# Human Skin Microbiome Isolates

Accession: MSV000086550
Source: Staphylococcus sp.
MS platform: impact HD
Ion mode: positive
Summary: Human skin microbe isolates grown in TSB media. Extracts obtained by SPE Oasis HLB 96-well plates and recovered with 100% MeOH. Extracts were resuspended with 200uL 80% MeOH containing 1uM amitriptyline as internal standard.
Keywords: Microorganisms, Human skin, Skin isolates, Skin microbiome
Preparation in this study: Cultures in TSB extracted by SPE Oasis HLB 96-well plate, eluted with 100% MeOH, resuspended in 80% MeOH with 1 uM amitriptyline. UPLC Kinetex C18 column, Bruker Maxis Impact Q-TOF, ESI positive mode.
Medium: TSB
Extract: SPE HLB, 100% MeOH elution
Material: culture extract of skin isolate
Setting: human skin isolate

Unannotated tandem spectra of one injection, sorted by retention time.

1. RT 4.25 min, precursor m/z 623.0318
| mass | Relative |
| ----- | ----- |
| 269.9241 | 0.042 |
| 289.9304 | 0.066 |
| 290.9156 | 0.046 |
| 331.9447 | 0.098 |
| 351.9509 | 0.081 |
| 353.9468 | 0.044 |
| 393.9634 | 0.213 |
| 413.9701 | 0.138 |
| 415.9662 | 0.116 |
| 455.9823 | 0.191 |
| 457.9777 | 0.055 |
| 475.9901 | 0.192 |
| 477.9856 | 0.390 |
| 540.0038 | 0.983 |
| 541.0081 | 0.104 |
| 558.0149 | 0.317 |
| 623.0314 | 1.000 |

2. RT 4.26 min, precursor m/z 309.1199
| mass | Relative |
| ----- | ----- |
| 81.0386 | 0.056 |
| 95.0528 | 0.053 |
| 107.0564 | 0.088 |
| 109.0368 | 0.069 |
| 110.0415 | 0.051 |
| 115.0084 | 0.055 |
| 119.0585 | 0.068 |
| 121.0385 | 0.070 |
| 123.0533 | 0.058 |
| 130.9757 | 0.153 |
| 135.0517 | 0.047 |
| 147.0205 | 0.056 |
| 148.9888 | 0.078 |
| 177.1058 | 0.048 |
| 185.0501 | 0.051 |
| 227.0886 | 0.051 |
| 309.1182 | 1.000 |

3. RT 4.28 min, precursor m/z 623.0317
| mass | Relative |
| ----- | ----- |
| 269.9233 | 0.046 |
| 287.9362 | 0.045 |
| 289.9303 | 0.066 |
| 331.9445 | 0.099 |
| 351.9507 | 0.078 |
| 353.9467 | 0.045 |
| 393.9643 | 0.226 |
| 395.9595 | 0.050 |
| 413.9704 | 0.150 |
| 415.9660 | 0.132 |
| 455.9826 | 0.208 |
| 457.9785 | 0.072 |
| 475.9890 | 0.247 |
| 477.9843 | 0.357 |
| 540.0040 | 0.981 |
| 541.0061 | 0.095 |
| 558.0143 | 0.315 |
| 623.0305 | 1.000 |

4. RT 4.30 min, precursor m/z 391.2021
| mass | Relative |
| ----- | ----- |
| 93.0392 | 0.017 |
| 95.0568 | 0.020 |
| 100.9608 | 0.018 |
| 109.0711 | 0.017 |
| 110.0428 | 0.015 |
| 119.0575 | 0.012 |
| 120.0556 | 0.014 |
| 130.9745 | 0.031 |
| 148.9884 | 0.025 |
| 157.0539 | 0.013 |
| 162.0801 | 0.011 |
| 177.1116 | 0.012 |
| 209.0466 | 0.028 |
| 241.0524 | 0.014 |
| 245.0633 | 0.011 |
| 373.1772 | 0.043 |
| 389.2138 | 0.249 |
| 391.2020 | 1.000 |

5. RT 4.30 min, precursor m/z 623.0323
| mass | Relative |
| ----- | ----- |
| 269.9223 | 0.042 |
| 289.9307 | 0.048 |
| 331.9429 | 0.108 |
| 351.9512 | 0.084 |
| 393.9644 | 0.188 |
| 413.9695 | 0.127 |
| 415.9658 | 0.130 |
| 455.9820 | 0.189 |
| 457.9783 | 0.070 |
| 475.9889 | 0.196 |
| 477.9850 | 0.332 |
| 540.0035 | 0.993 |
| 541.0083 | 0.087 |
| 558.0148 | 0.312 |
| 623.0314 | 1.000 |

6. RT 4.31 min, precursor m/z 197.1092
| mass | Relative |
| ----- | ----- |
| 70.0300 | 0.267 |
| 72.0459 | 0.182 |
| 98.0301 | 0.541 |
| 111.9529 | 0.052 |
| 111.9994 | 0.060 |
| 124.0844 | 0.654 |
| 135.0657 | 0.063 |
| 141.1149 | 0.279 |
| 152.0840 | 0.056 |
| 153.0417 | 0.095 |
| 154.0493 | 1.000 |
| 155.0518 | 0.102 |
| 169.1115 | 0.314 |
| 195.0940 | 0.077 |
| 197.1088 | 0.599 |

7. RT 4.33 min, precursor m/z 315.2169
| mass | Relative |
| ----- | ----- |
| 69.9934 | 0.097 |
| 71.0514 | 0.075 |
| 73.9895 | 0.289 |
| 81.0361 | 0.116 |
| 83.0518 | 0.075 |
| 87.0236 | 0.616 |
| 88.0076 | 0.225 |
| 95.0546 | 0.270 |
| 97.0710 | 0.105 |
| 98.9767 | 0.103 |
| 109.0725 | 0.461 |
| 116.0063 | 0.521 |
| 123.0894 | 0.132 |
| 133.0347 | 0.956 |
| 183.1557 | 0.060 |
| 200.1814 | 1.000 |
| 201.1846 | 0.116 |
| 298.1856 | 0.087 |

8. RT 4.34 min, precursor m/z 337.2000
| mass | Relative |
| ----- | ----- |
| 110.0409 | 0.027 |
| 121.0743 | 0.024 |
| 129.0762 | 0.027 |
| 130.9767 | 0.059 |
| 133.0749 | 0.034 |
| 145.9885 | 0.021 |
| 148.9908 | 0.026 |
| 150.9810 | 0.038 |
| 155.0186 | 0.113 |
| 187.0705 | 0.023 |
| 317.1948 | 0.053 |
| 335.2093 | 1.000 |

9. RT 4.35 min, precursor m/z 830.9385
| mass | Relative |
| ----- | ----- |
| 129.0758 | 0.236 |
| 188.0497 | 0.166 |
| 205.0774 | 0.145 |
| 231.0631 | 0.579 |
| 258.0948 | 0.170 |
| 286.1269 | 0.097 |
| 302.1040 | 0.395 |
| 333.1821 | 0.620 |
| 334.1830 | 0.108 |
| 399.1272 | 0.181 |
| 417.1373 | 1.000 |
| 418.1407 | 0.194 |
| 432.2540 | 0.108 |
| 502.2286 | 0.175 |
| 530.2258 | 0.590 |
| 531.2302 | 0.163 |
| 643.3113 | 0.266 |
| 717.3964 | 0.151 |

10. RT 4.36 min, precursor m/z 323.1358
| mass | Relative |
| ----- | ----- |
| 70.0305 | 0.018 |
| 98.9538 | 0.024 |
| 130.9748 | 0.033 |
| 148.9874 | 0.024 |
| 205.0178 | 0.021 |
| 223.0320 | 0.020 |
| 251.1095 | 0.178 |
| 252.1121 | 0.025 |
| 321.1913 | 0.033 |
| 323.1359 | 1.000 |

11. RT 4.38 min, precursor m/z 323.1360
| mass | Relative |
| ----- | ----- |
| 81.0378 | 0.018 |
| 130.9756 | 0.046 |
| 133.0394 | 0.014 |
| 148.9877 | 0.029 |
| 159.0638 | 0.013 |
| 193.0743 | 0.014 |
| 205.0190 | 0.037 |
| 246.9719 | 0.021 |
| 251.1097 | 0.245 |
| 252.1139 | 0.033 |
| 321.1510 | 0.015 |
| 321.1926 | 0.033 |
| 323.1358 | 1.000 |

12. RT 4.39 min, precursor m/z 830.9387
| mass | Relative |
| ----- | ----- |
| 129.0762 | 0.166 |
| 188.0504 | 0.170 |
| 205.0782 | 0.109 |
| 231.0638 | 0.633 |
| 258.0950 | 0.173 |
| 302.1052 | 0.429 |
| 333.1819 | 0.758 |
| 334.1830 | 0.114 |
| 341.1720 | 0.213 |
| 399.1248 | 0.168 |
| 417.1380 | 1.000 |
| 418.1403 | 0.187 |
| 502.2260 | 0.175 |
| 530.2254 | 0.555 |
| 531.2264 | 0.124 |
| 643.3107 | 0.258 |
| 644.3234 | 0.107 |
| 717.3949 | 0.194 |

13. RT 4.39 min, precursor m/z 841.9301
| mass | Relative |
| ----- | ----- |
| 86.0639 | 0.189 |
| 129.0762 | 0.678 |
| 155.0574 | 0.192 |
| 188.0481 | 0.117 |
| 189.0665 | 0.123 |
| 205.0805 | 0.134 |
| 231.0619 | 0.391 |
| 258.0938 | 0.139 |
| 263.1276 | 0.182 |
| 286.1277 | 0.126 |
| 302.1059 | 0.325 |
| 333.1811 | 0.527 |
| 341.1718 | 0.150 |
| 417.1378 | 0.448 |
| 418.1431 | 0.149 |
| 530.2299 | 0.343 |
| 644.0129 | 0.344 |
| 841.9296 | 1.000 |

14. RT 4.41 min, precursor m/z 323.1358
| mass | Relative |
| ----- | ----- |
| 81.0366 | 0.010 |
| 113.0305 | 0.009 |
| 115.0086 | 0.010 |
| 130.9749 | 0.020 |
| 147.0926 | 0.011 |
| 148.9857 | 0.026 |
| 151.0518 | 0.013 |
| 167.0012 | 0.019 |
| 187.0096 | 0.016 |
| 193.0694 | 0.016 |
| 251.1105 | 0.260 |
| 252.1119 | 0.032 |
| 253.1195 | 0.014 |
| 265.0945 | 0.008 |
| 321.1875 | 0.010 |
| 323.1360 | 1.000 |

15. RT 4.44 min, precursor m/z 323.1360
| mass | Relative |
| ----- | ----- |
| 86.0633 | 0.026 |
| 95.0561 | 0.029 |
| 110.0427 | 0.021 |
| 112.9645 | 0.026 |
| 123.0879 | 0.023 |
| 130.9753 | 0.058 |
| 148.9868 | 0.076 |
| 167.0021 | 0.039 |
| 179.0859 | 0.026 |
| 205.0193 | 0.036 |
| 251.1091 | 0.407 |
| 252.1131 | 0.051 |
| 323.1357 | 1.000 |

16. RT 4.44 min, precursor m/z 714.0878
| mass | Relative |
| ----- | ----- |
| 86.0644 | 1.000 |
| 129.0767 | 0.416 |
| 143.0929 | 0.240 |
| 159.0909 | 0.322 |
| 185.1078 | 0.356 |
| 187.0513 | 0.291 |
| 199.1613 | 0.333 |
| 201.1048 | 0.297 |
| 204.0797 | 0.737 |
| 216.1164 | 0.442 |
| 229.1005 | 0.264 |
| 231.0622 | 0.588 |
| 258.1318 | 0.246 |
| 302.1049 | 0.277 |
| 329.1725 | 0.284 |
| 414.2659 | 0.295 |
| 645.3965 | 0.583 |
| 683.4110 | 0.262 |

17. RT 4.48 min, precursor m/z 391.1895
| mass | Relative |
| ----- | ----- |
| 154.9933 | 0.053 |
| 165.0677 | 0.025 |
| 170.9893 | 0.023 |
| 181.0479 | 0.032 |
| 211.0611 | 0.234 |
| 212.0645 | 0.054 |
| 227.0554 | 0.071 |
| 303.0915 | 0.040 |
| 318.1171 | 0.086 |
| 335.1208 | 0.180 |
| 336.1240 | 0.029 |
| 359.1575 | 0.356 |
| 360.1641 | 0.125 |
| 374.1840 | 0.746 |
| 375.1862 | 0.217 |
| 376.1830 | 0.036 |
| 389.2155 | 0.049 |
| 391.1883 | 1.000 |

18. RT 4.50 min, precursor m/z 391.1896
| mass | Relative |
| ----- | ----- |
| 143.0591 | 0.142 |
| 147.0566 | 0.146 |
| 148.9871 | 0.360 |
| 157.0832 | 0.127 |
| 167.0018 | 0.129 |
| 195.0618 | 0.167 |
| 197.1096 | 0.176 |
| 209.0466 | 0.127 |
| 211.0606 | 0.223 |
| 218.1069 | 0.131 |
| 303.0991 | 0.142 |
| 317.1618 | 0.210 |
| 318.1256 | 0.185 |
| 335.1285 | 0.245 |
| 359.1596 | 0.403 |
| 374.1832 | 1.000 |
| 375.1868 | 0.245 |
| 389.2166 | 0.676 |

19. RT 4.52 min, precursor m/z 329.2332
| mass | Relative |
| ----- | ----- |
| 73.9892 | 0.121 |
| 81.0369 | 0.066 |
| 87.0231 | 0.354 |
| 88.0071 | 0.177 |
| 95.0552 | 0.158 |
| 97.0712 | 0.070 |
| 97.9927 | 0.054 |
| 98.9770 | 0.041 |
| 109.0720 | 0.215 |
| 116.0059 | 0.280 |
| 123.0897 | 0.106 |
| 133.0346 | 1.000 |
| 134.0371 | 0.055 |
| 137.1076 | 0.045 |
| 179.1594 | 0.036 |
| 214.1987 | 0.647 |
| 215.2015 | 0.119 |
| 312.2040 | 0.089 |

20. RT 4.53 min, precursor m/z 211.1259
| mass | Relative |
| ----- | ----- |
| 70.0304 | 0.659 |
| 72.0101 | 0.096 |
| 86.0643 | 0.218 |
| 98.0295 | 0.769 |
| 98.9441 | 0.049 |
| 114.0628 | 0.316 |
| 126.0499 | 0.055 |
| 127.0594 | 0.060 |
| 138.1016 | 0.527 |
| 139.1061 | 0.083 |
| 153.0393 | 0.086 |
| 154.0509 | 0.770 |
| 155.1306 | 0.121 |
| 166.1006 | 0.075 |
| 167.0362 | 0.067 |
| 183.1279 | 0.259 |
| 211.1252 | 1.000 |

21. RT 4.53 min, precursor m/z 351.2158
| mass | Relative |
| ----- | ----- |
| 107.0543 | 0.039 |
| 109.0719 | 0.045 |
| 130.9759 | 0.115 |
| 137.9914 | 0.139 |
| 148.9899 | 0.059 |
| 155.0192 | 1.000 |
| 156.0235 | 0.065 |
| 177.0679 | 0.050 |
| 207.0787 | 0.064 |
| 223.0310 | 0.061 |
| 314.1883 | 0.044 |
| 334.1899 | 0.157 |
| 335.1894 | 0.058 |
| 341.2001 | 0.126 |
| 342.2053 | 0.045 |
| 349.1823 | 0.082 |
| 349.2231 | 0.041 |
| 351.2147 | 0.575 |

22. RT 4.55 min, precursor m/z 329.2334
| mass | Relative |
| ----- | ----- |
| 71.0515 | 0.066 |
| 73.9886 | 0.097 |
| 81.0375 | 0.131 |
| 87.0233 | 0.448 |
| 88.0077 | 0.181 |
| 95.0546 | 0.141 |
| 97.0706 | 0.063 |
| 97.9920 | 0.063 |
| 98.9780 | 0.084 |
| 109.0717 | 0.270 |
| 116.0062 | 0.276 |
| 123.0889 | 0.142 |
| 133.0350 | 1.000 |
| 179.1580 | 0.052 |
| 197.1700 | 0.049 |
| 214.1991 | 0.767 |
| 215.2018 | 0.127 |
| 312.2063 | 0.071 |

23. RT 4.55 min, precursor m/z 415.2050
| mass | Relative |
| ----- | ----- |
| 91.0230 | 0.059 |
| 103.0259 | 0.022 |
| 105.0408 | 0.030 |
| 107.0570 | 0.104 |
| 108.0598 | 0.022 |
| 117.0418 | 0.023 |
| 119.0576 | 1.000 |
| 120.0615 | 0.121 |
| 133.0383 | 0.019 |
| 135.0549 | 0.173 |
| 136.0573 | 0.014 |
| 171.0473 | 0.013 |
| 314.1896 | 0.026 |
| 323.1891 | 0.023 |
| 341.1999 | 0.028 |
| 358.1872 | 0.013 |
| 375.1913 | 0.023 |
| 413.2717 | 0.019 |

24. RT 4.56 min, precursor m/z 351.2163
| mass | Relative |
| ----- | ----- |
| 110.0427 | 0.067 |
| 129.0773 | 0.051 |
| 130.9750 | 0.073 |
| 137.9910 | 0.175 |
| 155.0185 | 1.000 |
| 177.0674 | 0.732 |
| 178.0694 | 0.063 |
| 207.0130 | 0.085 |
| 207.0827 | 0.188 |
| 236.0559 | 0.080 |
| 253.1235 | 0.059 |
| 283.1423 | 0.087 |
| 334.1905 | 0.135 |
| 342.2039 | 0.073 |
| 343.1620 | 0.056 |
| 349.1799 | 0.056 |
| 349.2277 | 0.060 |
| 351.2142 | 0.673 |

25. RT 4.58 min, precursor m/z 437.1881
| mass | Relative |
| ----- | ----- |
| 303.1107 | 0.010 |
| 358.1896 | 0.017 |
| 375.1928 | 0.041 |
| 397.1738 | 1.000 |
| 398.1762 | 0.238 |
| 399.1735 | 0.035 |
| 415.1849 | 0.243 |
| 416.1875 | 0.054 |
| 421.1831 | 0.024 |
| 421.6871 | 0.017 |
| 435.2637 | 0.018 |
| 437.1883 | 0.245 |

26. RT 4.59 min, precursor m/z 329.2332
| mass | Relative |
| ----- | ----- |
| 87.0241 | 0.228 |
| 88.0080 | 0.261 |
| 95.0542 | 0.113 |
| 109.0721 | 0.096 |
| 116.0054 | 0.160 |
| 133.0352 | 0.569 |
| 148.9883 | 0.163 |
| 167.0024 | 0.101 |
| 167.0391 | 0.545 |
| 168.0420 | 0.545 |
| 185.0505 | 1.000 |
| 186.0537 | 0.771 |
| 196.0367 | 0.162 |
| 213.0467 | 0.239 |
| 214.0517 | 0.242 |
| 214.1985 | 0.381 |
| 280.1284 | 0.145 |
| 281.1327 | 0.566 |

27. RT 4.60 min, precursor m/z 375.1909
| mass | Relative |
| ----- | ----- |
| 154.9927 | 0.051 |
| 179.0315 | 0.089 |
| 194.0563 | 0.022 |
| 195.0642 | 0.048 |
| 211.0606 | 0.207 |
| 212.0646 | 0.034 |
| 287.0970 | 0.035 |
| 302.1218 | 0.074 |
| 315.1305 | 0.022 |
| 319.1256 | 0.111 |
| 320.1283 | 0.028 |
| 343.1636 | 0.661 |
| 344.1665 | 0.166 |
| 345.1635 | 0.043 |
| 358.1875 | 0.962 |
| 359.1906 | 0.280 |
| 360.1886 | 0.063 |
| 375.1909 | 1.000 |

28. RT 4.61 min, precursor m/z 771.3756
| mass | Relative |
| ----- | ----- |
| 397.1736 | 1.000 |
| 398.1773 | 0.266 |
| 399.1746 | 0.060 |
| 400.1735 | 0.012 |
| 415.1846 | 0.221 |
| 416.1875 | 0.052 |
| 417.1852 | 0.015 |
| 590.2706 | 0.018 |
| 590.7744 | 0.012 |

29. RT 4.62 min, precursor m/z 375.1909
| mass | Relative |
| ----- | ----- |
| 154.9928 | 0.055 |
| 179.0317 | 0.097 |
| 194.0557 | 0.024 |
| 195.0644 | 0.049 |
| 211.0606 | 0.196 |
| 212.0649 | 0.035 |
| 287.0983 | 0.041 |
| 302.1223 | 0.073 |
| 315.1310 | 0.025 |
| 319.1257 | 0.107 |
| 320.1296 | 0.025 |
| 343.1637 | 0.721 |
| 344.1671 | 0.189 |
| 345.1639 | 0.041 |
| 358.1874 | 1.000 |
| 359.1908 | 0.277 |
| 360.1876 | 0.065 |
| 375.1908 | 0.955 |

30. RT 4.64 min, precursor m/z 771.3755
| mass | Relative |
| ----- | ----- |
| 70.0312 | 0.039 |
| 127.0588 | 0.023 |
| 129.0755 | 0.024 |
| 229.1405 | 0.018 |
| 383.1682 | 0.014 |
| 397.1732 | 1.000 |
| 397.2314 | 0.019 |
| 398.1754 | 0.260 |
| 399.1739 | 0.070 |
| 399.2446 | 0.031 |
| 415.1850 | 0.291 |
| 416.1898 | 0.056 |
| 437.1926 | 0.015 |
| 438.2057 | 0.014 |
| 473.2720 | 0.020 |
| 509.2193 | 0.021 |
| 642.2982 | 0.015 |
| 768.5253 | 0.033 |

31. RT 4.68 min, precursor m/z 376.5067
| mass | Relative |
| ----- | ----- |
| 129.0775 | 0.050 |
| 130.9758 | 0.149 |
| 148.9871 | 0.129 |
| 166.9623 | 0.043 |
| 167.0009 | 0.075 |
| 211.0612 | 0.182 |
| 211.1259 | 0.042 |
| 223.0305 | 0.147 |
| 263.1206 | 0.070 |
| 283.1109 | 0.041 |
| 302.1201 | 0.083 |
| 303.1196 | 0.067 |
| 319.1272 | 0.072 |
| 320.1256 | 0.046 |
| 343.1634 | 0.320 |
| 344.1685 | 0.077 |
| 358.1877 | 1.000 |
| 359.1926 | 0.103 |

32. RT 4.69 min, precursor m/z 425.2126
| mass | Relative |
| ----- | ----- |
| 98.9453 | 0.250 |
| 112.9619 | 0.179 |
| 129.0751 | 0.099 |
| 130.9752 | 1.000 |
| 148.9880 | 0.636 |
| 167.0000 | 0.274 |
| 167.0402 | 0.114 |
| 185.0492 | 0.261 |
| 213.0497 | 0.123 |
| 223.0332 | 0.199 |
| 248.1010 | 0.104 |
| 266.1147 | 0.677 |
| 267.1163 | 0.138 |
| 280.1292 | 0.178 |
| 289.9315 | 0.091 |
| 393.9636 | 0.225 |
| 413.9683 | 0.161 |
| 423.1848 | 0.091 |

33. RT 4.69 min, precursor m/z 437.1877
| mass | Relative |
| ----- | ----- |
| 70.0305 | 0.051 |
| 86.0634 | 0.055 |
| 129.0751 | 0.067 |
| 149.1078 | 0.060 |
| 183.1273 | 0.111 |
| 203.1607 | 0.079 |
| 211.1243 | 0.061 |
| 229.1366 | 0.233 |
| 262.1429 | 0.049 |
| 303.1092 | 0.083 |
| 326.1931 | 0.091 |
| 397.1733 | 0.124 |
| 398.1783 | 0.055 |
| 408.0940 | 0.064 |
| 415.1864 | 0.085 |
| 434.2781 | 0.087 |
| 435.2650 | 0.236 |
| 437.1881 | 1.000 |

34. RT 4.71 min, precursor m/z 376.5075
| mass | Relative |
| ----- | ----- |
| 120.0521 | 0.089 |
| 129.0774 | 0.090 |
| 130.9741 | 0.435 |
| 148.9860 | 0.406 |
| 167.0029 | 0.084 |
| 211.0618 | 0.252 |
| 211.1243 | 0.090 |
| 223.0302 | 0.216 |
| 318.1898 | 0.107 |
| 319.1254 | 0.203 |
| 343.1649 | 0.260 |
| 344.1628 | 0.091 |
| 357.2766 | 0.077 |
| 358.1866 | 1.000 |
| 359.1864 | 0.105 |

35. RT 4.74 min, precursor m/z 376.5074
| mass | Relative |
| ----- | ----- |
| 98.9456 | 0.097 |
| 110.0401 | 0.081 |
| 115.0575 | 0.076 |
| 129.0766 | 0.139 |
| 130.9757 | 0.596 |
| 148.9869 | 0.344 |
| 166.9986 | 0.144 |
| 211.0609 | 0.250 |
| 223.0277 | 0.185 |
| 227.0800 | 0.081 |
| 318.1611 | 0.104 |
| 318.1930 | 0.189 |
| 319.1233 | 0.182 |
| 343.1632 | 0.214 |
| 358.1880 | 1.000 |
| 359.1888 | 0.222 |

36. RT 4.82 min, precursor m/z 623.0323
| mass | Relative |
| ----- | ----- |
| 269.9249 | 0.042 |
| 289.9319 | 0.063 |
| 331.9449 | 0.103 |
| 351.9516 | 0.086 |
| 353.9466 | 0.041 |
| 393.9638 | 0.207 |
| 413.9700 | 0.139 |
| 415.9659 | 0.129 |
| 455.9825 | 0.192 |
| 457.9778 | 0.060 |
| 475.9903 | 0.210 |
| 477.9860 | 0.372 |
| 540.0035 | 0.994 |
| 541.0063 | 0.089 |
| 558.0150 | 0.329 |
| 559.0173 | 0.044 |
| 623.0316 | 1.000 |

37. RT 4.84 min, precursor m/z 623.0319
| mass | Relative |
| ----- | ----- |
| 287.9339 | 0.045 |
| 289.9300 | 0.078 |
| 290.9147 | 0.054 |
| 329.9474 | 0.055 |
| 331.9436 | 0.127 |
| 351.9505 | 0.095 |
| 393.9636 | 0.233 |
| 413.9709 | 0.141 |
| 415.9665 | 0.145 |
| 455.9824 | 0.214 |
| 457.9789 | 0.072 |
| 475.9901 | 0.236 |
| 477.9858 | 0.371 |
| 478.9852 | 0.046 |
| 540.0036 | 1.000 |
| 541.0051 | 0.105 |
| 558.0148 | 0.352 |
| 623.0320 | 0.948 |

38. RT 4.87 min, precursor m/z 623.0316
| mass | Relative |
| ----- | ----- |
| 289.9310 | 0.080 |
| 291.9256 | 0.051 |
| 331.9442 | 0.121 |
| 333.9396 | 0.050 |
| 351.9508 | 0.086 |
| 353.9475 | 0.056 |
| 373.9555 | 0.053 |
| 393.9631 | 0.245 |
| 413.9705 | 0.147 |
| 415.9656 | 0.150 |
| 455.9827 | 0.220 |
| 457.9767 | 0.067 |
| 475.9889 | 0.229 |
| 477.9853 | 0.393 |
| 540.0035 | 1.000 |
| 541.0075 | 0.109 |
| 558.0143 | 0.359 |
| 623.0322 | 0.942 |

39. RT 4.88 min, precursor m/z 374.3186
| mass | Relative |
| ----- | ----- |
| 95.0553 | 0.026 |
| 130.9750 | 0.148 |
| 148.9878 | 0.128 |
| 189.0632 | 0.022 |
| 211.0593 | 0.038 |
| 223.0281 | 0.046 |
| 255.2169 | 1.000 |
| 256.2219 | 0.203 |
| 343.1653 | 0.040 |
| 358.1819 | 0.043 |
| 374.3171 | 0.054 |

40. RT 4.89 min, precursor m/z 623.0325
| mass | Relative |
| ----- | ----- |
| 125.9652 | 0.049 |
| 289.9313 | 0.069 |
| 290.9157 | 0.047 |
| 329.9465 | 0.045 |
| 331.9437 | 0.127 |
| 351.9511 | 0.097 |
| 353.9464 | 0.060 |
| 393.9635 | 0.253 |
| 413.9693 | 0.143 |
| 415.9653 | 0.152 |
| 455.9822 | 0.191 |
| 457.9768 | 0.062 |
| 475.9895 | 0.232 |
| 477.9850 | 0.384 |
| 540.0039 | 1.000 |
| 541.0086 | 0.090 |
| 558.0156 | 0.337 |
| 623.0319 | 0.916 |

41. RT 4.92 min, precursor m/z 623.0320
| mass | Relative |
| ----- | ----- |
| 287.9353 | 0.046 |
| 289.9293 | 0.077 |
| 290.9139 | 0.047 |
| 329.9489 | 0.045 |
| 331.9434 | 0.124 |
| 351.9501 | 0.085 |
| 353.9488 | 0.049 |
| 393.9634 | 0.241 |
| 413.9702 | 0.165 |
| 415.9670 | 0.142 |
| 455.9816 | 0.203 |
| 457.9781 | 0.065 |
| 475.9889 | 0.248 |
| 477.9855 | 0.410 |
| 540.0043 | 1.000 |
| 541.0054 | 0.094 |
| 558.0148 | 0.344 |
| 623.0317 | 0.973 |

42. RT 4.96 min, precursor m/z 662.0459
| mass | Relative |
| ----- | ----- |
| 86.0641 | 0.402 |
| 129.0757 | 0.957 |
| 130.0231 | 0.618 |
| 147.0520 | 0.710 |
| 200.1202 | 0.299 |
| 215.0855 | 0.159 |
| 229.1010 | 0.200 |
| 231.0629 | 0.765 |
| 245.0612 | 0.236 |
| 262.0891 | 0.714 |
| 313.2144 | 0.218 |
| 342.1909 | 0.308 |
| 346.0971 | 1.000 |
| 412.2857 | 0.235 |
| 417.1709 | 0.258 |
| 445.1706 | 0.746 |
| 527.3127 | 0.184 |
| 558.2574 | 0.418 |

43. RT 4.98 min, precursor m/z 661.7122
| mass | Relative |
| ----- | ----- |
| 86.0640 | 0.384 |
| 129.0760 | 1.000 |
| 130.0237 | 0.518 |
| 147.0517 | 0.619 |
| 200.1210 | 0.322 |
| 229.0987 | 0.258 |
| 231.0638 | 0.686 |
| 245.0636 | 0.210 |
| 262.0884 | 0.895 |
| 313.2118 | 0.252 |
| 318.1017 | 0.202 |
| 342.1934 | 0.240 |
| 346.0977 | 0.975 |
| 412.2864 | 0.307 |
| 426.3028 | 0.228 |
| 445.1697 | 0.613 |
| 558.2568 | 0.245 |
| 629.2953 | 0.209 |

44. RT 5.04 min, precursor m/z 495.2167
| mass | Relative |
| ----- | ----- |
| 77.0026 | 0.019 |
| 105.0044 | 0.508 |
| 106.0063 | 0.054 |
| 126.9940 | 0.020 |
| 154.9904 | 0.018 |
| 171.0392 | 0.023 |
| 184.0542 | 0.020 |
| 211.0601 | 0.112 |
| 212.0656 | 0.018 |
| 318.1173 | 0.023 |
| 373.1765 | 0.047 |
| 374.1823 | 0.021 |
| 383.0932 | 0.017 |
| 439.1505 | 0.163 |
| 440.1557 | 0.040 |
| 478.2144 | 0.057 |
| 479.2120 | 0.023 |
| 495.2167 | 1.000 |

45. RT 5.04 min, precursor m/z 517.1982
| mass | Relative |
| ----- | ----- |
| 70.0316 | 0.019 |
| 86.0639 | 0.012 |
| 120.0522 | 0.019 |
| 129.0784 | 0.017 |
| 130.9771 | 0.024 |
| 136.0489 | 0.024 |
| 140.0433 | 0.021 |
| 143.0572 | 0.013 |
| 148.9866 | 0.018 |
| 166.9996 | 0.020 |
| 172.9991 | 0.013 |
| 333.2054 | 0.012 |
| 514.3531 | 0.042 |
| 515.2952 | 0.018 |
| 515.3635 | 0.035 |
| 517.1988 | 1.000 |

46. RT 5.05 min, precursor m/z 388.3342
| mass | Relative |
| ----- | ----- |
| 95.0537 | 0.030 |
| 130.9748 | 0.033 |
| 133.0404 | 0.058 |
| 148.9900 | 0.036 |
| 167.0009 | 0.042 |
| 176.9861 | 0.024 |
| 255.2171 | 0.310 |
| 256.2161 | 0.056 |
| 269.2335 | 1.000 |
| 270.2386 | 0.193 |
| 299.1499 | 0.029 |
| 347.1892 | 0.037 |
| 365.2007 | 0.021 |
| 388.3382 | 0.043 |

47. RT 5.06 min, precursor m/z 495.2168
| mass | Relative |
| ----- | ----- |
| 105.0044 | 0.511 |
| 106.0077 | 0.043 |
| 116.0431 | 0.013 |
| 138.9944 | 0.011 |
| 154.9904 | 0.021 |
| 195.0634 | 0.022 |
| 196.0704 | 0.014 |
| 211.0603 | 0.162 |
| 212.0673 | 0.034 |
| 318.1193 | 0.015 |
| 373.1770 | 0.052 |
| 374.1787 | 0.040 |
| 422.1534 | 0.013 |
| 439.1512 | 0.133 |
| 440.1551 | 0.060 |
| 478.2156 | 0.044 |
| 479.2151 | 0.022 |
| 495.2162 | 1.000 |

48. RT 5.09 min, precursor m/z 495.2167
| mass | Relative |
| ----- | ----- |
| 105.0040 | 0.602 |
| 106.0078 | 0.050 |
| 154.9932 | 0.017 |
| 195.0642 | 0.031 |
| 211.0609 | 0.168 |
| 212.0668 | 0.023 |
| 318.1153 | 0.015 |
| 373.1772 | 0.046 |
| 374.1801 | 0.029 |
| 383.0897 | 0.019 |
| 422.1549 | 0.012 |
| 439.1514 | 0.148 |
| 440.1520 | 0.054 |
| 441.1557 | 0.012 |
| 478.2143 | 0.051 |
| 479.2143 | 0.015 |
| 480.2149 | 0.018 |
| 495.2160 | 1.000 |

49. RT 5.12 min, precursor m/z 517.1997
| mass | Relative |
| ----- | ----- |
| 105.0028 | 0.012 |
| 120.0535 | 0.015 |
| 129.0730 | 0.013 |
| 130.9757 | 0.011 |
| 140.0428 | 0.019 |
| 143.0939 | 0.011 |
| 303.1136 | 0.014 |
| 338.1051 | 0.018 |
| 461.1400 | 0.040 |
| 514.3543 | 0.018 |
| 515.3671 | 0.060 |
| 517.1990 | 1.000 |

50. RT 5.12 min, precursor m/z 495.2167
| mass | Relative |
| ----- | ----- |
| 105.0042 | 0.760 |
| 106.0065 | 0.051 |
| 126.9952 | 0.027 |
| 129.0753 | 0.033 |
| 154.9933 | 0.034 |
| 171.0404 | 0.025 |
| 195.0645 | 0.043 |
| 211.0614 | 0.192 |
| 212.0641 | 0.023 |
| 345.1826 | 0.022 |
| 373.1738 | 0.063 |
| 374.1762 | 0.023 |
| 422.1473 | 0.020 |
| 439.1493 | 0.151 |
| 440.1520 | 0.070 |
| 478.2146 | 0.059 |
| 493.3094 | 0.052 |
| 495.2168 | 1.000 |

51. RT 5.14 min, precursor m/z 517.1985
| mass | Relative |
| ----- | ----- |
| 110.0425 | 0.073 |
| 115.0606 | 0.055 |
| 127.0635 | 0.056 |
| 140.0439 | 0.107 |
| 148.9896 | 0.081 |
| 194.9840 | 0.104 |
| 207.0780 | 0.056 |
| 327.2831 | 0.072 |
| 407.2161 | 0.076 |
| 461.1388 | 0.083 |
| 514.3516 | 0.057 |
| 515.2947 | 0.078 |
| 515.3666 | 0.247 |
| 517.2001 | 1.000 |

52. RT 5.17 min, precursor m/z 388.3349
| mass | Relative |
| ----- | ----- |
| 70.0317 | 0.037 |
| 88.0439 | 0.073 |
| 110.0414 | 0.024 |
| 114.0622 | 0.100 |
| 130.9764 | 0.039 |
| 132.0761 | 0.757 |
| 133.0771 | 0.052 |
| 134.0820 | 0.026 |
| 147.0570 | 0.023 |
| 148.9860 | 0.044 |
| 150.0876 | 0.117 |
| 176.9833 | 0.031 |
| 255.2204 | 0.020 |
| 269.2323 | 0.036 |
| 283.2503 | 1.000 |
| 284.2522 | 0.291 |
| 303.1097 | 0.018 |
| 388.3326 | 0.208 |

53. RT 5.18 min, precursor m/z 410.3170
| mass | Relative |
| ----- | ----- |
| 86.0628 | 0.050 |
| 132.0763 | 0.583 |
| 133.0791 | 0.050 |
| 166.9997 | 0.063 |
| 295.2530 | 0.109 |
| 410.3172 | 1.000 |

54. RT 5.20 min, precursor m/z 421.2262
| mass | Relative |
| ----- | ----- |
| 112.9623 | 0.123 |
| 130.9763 | 0.526 |
| 138.0092 | 0.059 |
| 146.9574 | 0.473 |
| 148.9897 | 0.255 |
| 150.9867 | 0.059 |
| 167.0010 | 0.180 |
| 183.0524 | 0.069 |
| 203.0265 | 0.077 |
| 205.0229 | 0.062 |
| 211.1279 | 0.082 |
| 221.0372 | 0.346 |
| 321.1329 | 0.475 |
| 322.1360 | 0.109 |
| 351.1700 | 0.067 |
| 393.9648 | 0.105 |
| 419.1746 | 0.398 |
| 421.2294 | 1.000 |

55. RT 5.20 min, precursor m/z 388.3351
| mass | Relative |
| ----- | ----- |
| 70.0302 | 0.038 |
| 88.0450 | 0.036 |
| 114.0639 | 0.106 |
| 130.9747 | 0.061 |
| 132.0751 | 0.779 |
| 133.0800 | 0.061 |
| 148.9886 | 0.084 |
| 150.0893 | 0.089 |
| 225.0259 | 0.050 |
| 255.2224 | 0.034 |
| 283.2502 | 1.000 |
| 284.2527 | 0.242 |
| 388.3330 | 0.180 |

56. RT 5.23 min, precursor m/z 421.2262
| mass | Relative |
| ----- | ----- |
| 114.0969 | 0.091 |
| 130.9754 | 0.801 |
| 140.0428 | 0.089 |
| 146.9570 | 0.445 |
| 148.9882 | 0.346 |
| 166.9996 | 0.269 |
| 203.0306 | 0.125 |
| 211.1230 | 0.100 |
| 221.0369 | 0.404 |
| 297.9814 | 0.085 |
| 321.1328 | 0.522 |
| 322.1370 | 0.083 |
| 331.9476 | 0.075 |
| 413.9756 | 0.085 |
| 419.1722 | 0.232 |
| 419.2412 | 0.075 |
| 421.2265 | 1.000 |

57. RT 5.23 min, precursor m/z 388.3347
| mass | Relative |
| ----- | ----- |
| 88.0432 | 0.028 |
| 114.0626 | 0.091 |
| 130.9747 | 0.032 |
| 132.0764 | 0.581 |
| 133.0799 | 0.055 |
| 148.9866 | 0.053 |
| 150.0895 | 0.034 |
| 155.0579 | 0.030 |
| 167.0036 | 0.030 |
| 197.1098 | 0.025 |
| 256.2173 | 0.026 |
| 283.2504 | 1.000 |
| 284.2532 | 0.240 |
| 388.3331 | 0.136 |

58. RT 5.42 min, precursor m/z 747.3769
| mass | Relative |
| ----- | ----- |
| 136.0489 | 0.018 |
| 155.0597 | 0.016 |
| 195.0642 | 0.032 |
| 211.0580 | 0.030 |
| 212.0683 | 0.018 |
| 489.2699 | 0.019 |
| 519.2778 | 0.017 |
| 535.2782 | 0.015 |
| 568.2820 | 0.021 |
| 569.2908 | 0.016 |
| 583.2606 | 0.018 |
| 730.3705 | 0.016 |
| 747.3766 | 1.000 |

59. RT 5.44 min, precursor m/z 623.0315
| mass | Relative |
| ----- | ----- |
| 289.9296 | 0.075 |
| 329.9499 | 0.052 |
| 331.9438 | 0.125 |
| 333.9399 | 0.051 |
| 351.9514 | 0.099 |
| 353.9480 | 0.052 |
| 393.9630 | 0.258 |
| 395.9627 | 0.048 |
| 413.9704 | 0.155 |
| 415.9671 | 0.149 |
| 455.9825 | 0.215 |
| 457.9788 | 0.062 |
| 475.9904 | 0.221 |
| 477.9854 | 0.405 |
| 540.0042 | 1.000 |
| 541.0052 | 0.092 |
| 558.0143 | 0.348 |
| 623.0314 | 0.933 |

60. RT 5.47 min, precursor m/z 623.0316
| mass | Relative |
| ----- | ----- |
| 269.9235 | 0.042 |
| 289.9312 | 0.077 |
| 290.9153 | 0.047 |
| 331.9436 | 0.105 |
| 351.9512 | 0.072 |
| 353.9472 | 0.052 |
| 393.9642 | 0.217 |
| 395.9587 | 0.048 |
| 413.9703 | 0.137 |
| 415.9667 | 0.131 |
| 455.9818 | 0.217 |
| 457.9776 | 0.062 |
| 475.9899 | 0.218 |
| 477.9853 | 0.381 |
| 540.0042 | 1.000 |
| 541.0067 | 0.103 |
| 558.0157 | 0.299 |
| 623.0312 | 0.919 |
